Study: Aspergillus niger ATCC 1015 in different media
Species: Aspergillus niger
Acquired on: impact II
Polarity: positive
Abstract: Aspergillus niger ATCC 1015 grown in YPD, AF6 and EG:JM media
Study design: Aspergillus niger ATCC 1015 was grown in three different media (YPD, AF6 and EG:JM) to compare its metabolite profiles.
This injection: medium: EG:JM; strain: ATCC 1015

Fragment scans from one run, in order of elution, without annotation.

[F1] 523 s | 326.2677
ProductMz: 268.2980 133.0957 147.1116 121.0963 269.3009 245.2233 161.1283 219.2068 137.0916 149.1267 163.1444 247.2041 263.2345 119.0809 135.1114 123.1119 109.0959 193.1548 165.1221 175.1435 179.1739 137.1270 280.2618 134.0986 151.1077 179.1393 125.0908 123.0759
Abundance: 100 40 26 19 17 17 16 13 11 11 11 11 10 10 10 8 8 8 8 7 6 6 6 6 5 5 5 5

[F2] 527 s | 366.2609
ProductMz: 320.2548 321.2572 366.2619 268.2602 324.3231 194.1108 196.9722 182.9568 214.9811 180.9769 310.3092 178.9601 322.2603 194.9568 309.2796 325.3286 253.9969
Abundance: 100 20 12 6 6 5 5 5 4 3 3 3 3 3 3 3 2

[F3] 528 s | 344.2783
ProductMz: 283.2616 245.2232 263.2354 161.1275 133.0958 147.1123 284.2643 123.1111 240.2291 175.1432 121.0967 149.1270 119.0802 219.2068 165.1589 246.2270 163.1432 137.0913 141.1225 155.1016 189.1597 151.1066 264.2386 137.1270 165.1223 135.1111 123.0761 179.1753
Abundance: 100 33 19 17 16 16 16 12 11 11 11 10 10 9 8 8 8 8 7 7 7 6 5 5 5 5 5 5

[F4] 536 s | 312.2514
ProductMz: 247.2028 149.0916 169.1163 193.1551 179.1380 155.1012 275.1974 161.1281 293.2079 145.0959 147.1104 135.1119 165.1227 133.0943 255.2296 277.2145 119.0797 268.2969 173.1280 137.0899 123.1111 121.0948 163.1069 149.1279 248.2058 181.1176 177.1214 249.2162
Abundance: 100 26 26 24 24 20 18 18 18 16 15 15 14 13 12 11 11 11 11 11 10 10 10 9 9 9 8 8

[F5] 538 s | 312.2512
ProductMz: 247.2025 297.2774 179.1388 248.2062 155.1020 149.0901 255.2310 169.1177 135.1115 133.0950 275.1978 165.1235 193.1545 233.1855 161.1280 123.0751 163.1077 151.1078 119.0807 177.1599 159.1124 164.8673 139.0708 123.1120 261.2200 145.0947 147.1120 237.8773
Abundance: 100 51 29 26 23 23 22 22 18 17 15 15 15 14 14 13 13 12 12 12 11 10 10 10 10 10 10 9

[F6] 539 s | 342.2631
ProductMz: 279.2301 280.2615 263.2348 261.2189 245.2234 281.2455 296.2566 280.2330 283.2610 340.3565 298.2726 278.2465 243.2079 233.2229 281.2609 277.2147 177.1593 170.1130 264.2379 299.2567 240.2295 246.2273 262.2240 282.2483 155.1010 135.1114 163.1436 161.1277
Abundance: 100 88 63 58 37 27 23 21 21 20 19 18 18 15 15 14 12 11 10 9 9 9 9 8 8 8 8 8

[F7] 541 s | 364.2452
ProductMz: 320.2538 318.2393 364.2457 283.2620 319.2432 194.1107 324.3255 196.9711 178.9604 180.9760 214.9808 321.2587 140.9819 324.3610 145.0956 182.9559 284.2661 180.9566 216.9613 151.1452 166.9982 244.1560 179.1025 279.0326 208.0105 212.0334 362.3428 157.0961
Abundance: 100 99 96 36 34 27 26 21 21 19 17 17 15 14 12 10 9 9 9 9 8 8 8 8 7 7 7 7

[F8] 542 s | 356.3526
ProductMz: 268.2968 240.2663 324.3250 261.2188 353.3526 163.1435 243.2086 181.1178 149.1284 159.1116 293.2084 275.1990 131.0796 167.1383 219.2081 269.3007 155.1026 183.1332 179.1393 177.1237 121.0954 135.0751 161.1278 133.0967 279.2293 173.1308 135.1104 175.1445
Abundance: 100 92 90 72 47 31 31 29 27 26 25 24 23 22 22 22 21 20 20 20 19 19 19 18 18 17 17 17

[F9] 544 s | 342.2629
ProductMz: 283.2617 135.1111 121.0965 243.2070 240.2293 173.1277 167.1385 149.0905 147.1117 141.9536 175.1431 149.1265 161.1279 261.2198 340.3569 153.1223 131.0805 123.1110 179.1391 151.1071 279.2294 145.0957 169.1171 155.1030 245.2247 217.1917 159.1122 233.2234
Abundance: 100 74 63 47 43 43 43 40 40 34 33 33 33 33 32 31 30 30 29 29 27 27 27 25 24 23 23 23

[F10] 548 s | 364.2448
ProductMz: 324.3246 364.2462 320.2538 318.2399 319.2434 321.2561 244.2129 135.1126 240.2653 194.1122 192.0957 117.0657 173.1275 264.0046 161.1278 223.0418 242.0295 263.2299
Abundance: 100 25 20 16 7 5 3 3 3 3 2 2 2 2 2 2 2 2

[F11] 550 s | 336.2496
ProductMz: 220.1271 221.1298 234.1439 332.3318 278.2455 336.2488 168.1335 193.1550 154.1175 318.2394 279.2321 290.2085 333.3336 219.8564
Abundance: 100 16 5 4 4 3 3 3 3 3 2 2 2 2

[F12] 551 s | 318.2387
ProductMz: 318.2382 255.2297 147.1118 219.1727 170.0065 155.9910 131.0818 172.8572 256.2612 169.0137 160.8319 185.1275 185.9226 142.1174 167.9908 169.1175 191.8596 187.1434 161.1275 149.0907 148.1157 189.8613 195.0958 302.2453 117.0884 172.1272 316.2977 183.1325
Abundance: 100 97 72 72 57 52 47 46 46 37 35 35 34 33 33 33 30 29 27 27 26 25 25 25 25 25 25 24
